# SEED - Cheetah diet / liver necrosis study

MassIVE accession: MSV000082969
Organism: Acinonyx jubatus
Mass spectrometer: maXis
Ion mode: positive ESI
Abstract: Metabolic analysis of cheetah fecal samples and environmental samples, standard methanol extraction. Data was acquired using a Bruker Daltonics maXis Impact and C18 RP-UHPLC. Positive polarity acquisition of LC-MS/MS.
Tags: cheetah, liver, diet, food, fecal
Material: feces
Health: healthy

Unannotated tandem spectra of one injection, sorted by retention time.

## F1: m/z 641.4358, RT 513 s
mz: [283.2662, 311.2963, 312.2983, 389.2531, 638.5967, 641.4338]
intensity: [0.13, 0.08, 0.05, 0.05, 0.06, 1.00]

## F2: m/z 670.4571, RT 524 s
mz: [283.2644, 284.2693, 311.2949, 312.2953, 668.6418, 670.4573]
intensity: [0.21, 0.05, 0.12, 0.07, 0.07, 1.00]

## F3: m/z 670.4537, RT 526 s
mz: [283.2662, 284.2728, 311.2678, 311.2998, 312.2986, 447.2942, 668.6131, 670.4570]
intensity: [0.23, 0.06, 0.05, 0.18, 0.08, 0.07, 0.08, 1.00]

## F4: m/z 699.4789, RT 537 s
mz: [90.9785, 117.0893, 699.4767]
intensity: [0.04, 0.05, 1.00]

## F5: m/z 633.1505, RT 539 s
mz: [73.0490, 223.0655, 224.0646, 225.0602, 227.0408, 267.0005, 282.0519, 285.0133, 286.0113, 287.0102, 299.0617, 301.0594, 343.0172, 355.0707, 356.0712, 357.0696, 358.0715, 359.0293, 361.0306, 373.0952, 431.0872, 633.1509]
intensity: [0.03, 0.11, 0.04, 0.06, 0.02, 0.02, 0.02, 0.03, 0.03, 0.03, 0.04, 0.05, 0.03, 0.10, 0.12, 0.15, 0.04, 0.02, 0.03, 0.03, 0.03, 1.00]

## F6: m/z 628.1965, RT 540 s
mz: [73.0489, 167.0555, 207.0324, 223.0640, 224.0639, 225.0461, 267.0003, 281.0518, 285.0107, 286.0117, 297.0816, 299.0630, 300.0649, 341.0178, 355.0711, 356.0717, 357.0685, 359.0317, 361.0277, 371.1021, 372.1027, 429.0891]
intensity: [0.08, 0.07, 0.06, 0.48, 0.10, 0.19, 0.10, 0.18, 0.31, 0.12, 0.07, 0.36, 0.10, 0.11, 1.00, 0.33, 0.18, 0.25, 0.06, 0.22, 0.07, 0.10]

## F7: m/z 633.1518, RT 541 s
mz: [73.0489, 223.0610, 224.0647, 225.0620, 281.0609, 283.2659, 285.0110, 286.0117, 287.0095, 301.0622, 309.2807, 355.0728, 356.0756, 357.0681, 358.0760, 359.0315, 361.0301, 362.0199, 373.1003, 431.0969, 633.1526]
intensity: [0.04, 0.07, 0.05, 0.04, 0.04, 0.07, 0.05, 0.04, 0.06, 0.07, 0.04, 0.13, 0.06, 0.24, 0.06, 0.04, 0.05, 0.03, 0.08, 0.04, 1.00]

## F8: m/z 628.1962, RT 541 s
mz: [73.0470, 167.0528, 207.0332, 223.0659, 224.0671, 225.0458, 266.9995, 281.0511, 285.0115, 286.0073, 297.0838, 299.0627, 300.0641, 355.0715, 356.0708, 357.0688, 359.0313, 371.1006, 372.1034, 373.1030, 429.0875, 625.0353]
intensity: [0.08, 0.07, 0.14, 0.48, 0.12, 0.21, 0.16, 0.18, 0.27, 0.08, 0.07, 0.33, 0.07, 1.00, 0.34, 0.14, 0.20, 0.11, 0.06, 0.07, 0.12, 0.10]

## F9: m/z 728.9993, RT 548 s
mz: [393.2965, 505.3332, 729.0018]
intensity: [0.11, 0.07, 1.00]

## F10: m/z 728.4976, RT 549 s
mz: [184.8880, 309.2019, 393.2953, 394.3054, 395.3022, 728.4979]
intensity: [0.05, 0.05, 0.73, 0.14, 0.06, 1.00]

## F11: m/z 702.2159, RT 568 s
mz: [149.0465, 207.0324, 223.0644, 224.0639, 225.0443, 266.9999, 281.0521, 285.0106, 297.0821, 299.0634, 300.0660, 341.0209, 342.0225, 355.0708, 356.0705, 357.0674, 359.0297, 360.0283, 371.1006, 372.1019, 429.0888, 430.0897]
intensity: [0.08, 0.06, 0.41, 0.08, 0.17, 0.09, 0.18, 0.23, 0.10, 0.39, 0.10, 0.18, 0.06, 1.00, 0.35, 0.21, 0.27, 0.15, 0.21, 0.12, 0.27, 0.11]

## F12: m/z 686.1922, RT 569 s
mz: [73.0479, 149.0446, 223.0652, 225.0448, 267.0001, 281.0541, 285.0112, 286.0114, 299.0633, 300.0646, 341.0185, 342.0211, 355.0713, 356.0721, 357.0714, 359.0275, 360.0272, 361.0269, 371.1011, 429.0884, 430.0905, 431.0870]
intensity: [0.13, 0.16, 0.60, 0.19, 0.16, 0.16, 0.37, 0.16, 0.34, 0.13, 0.33, 0.12, 1.00, 0.32, 0.39, 0.75, 0.23, 0.13, 0.41, 0.24, 0.16, 0.11]
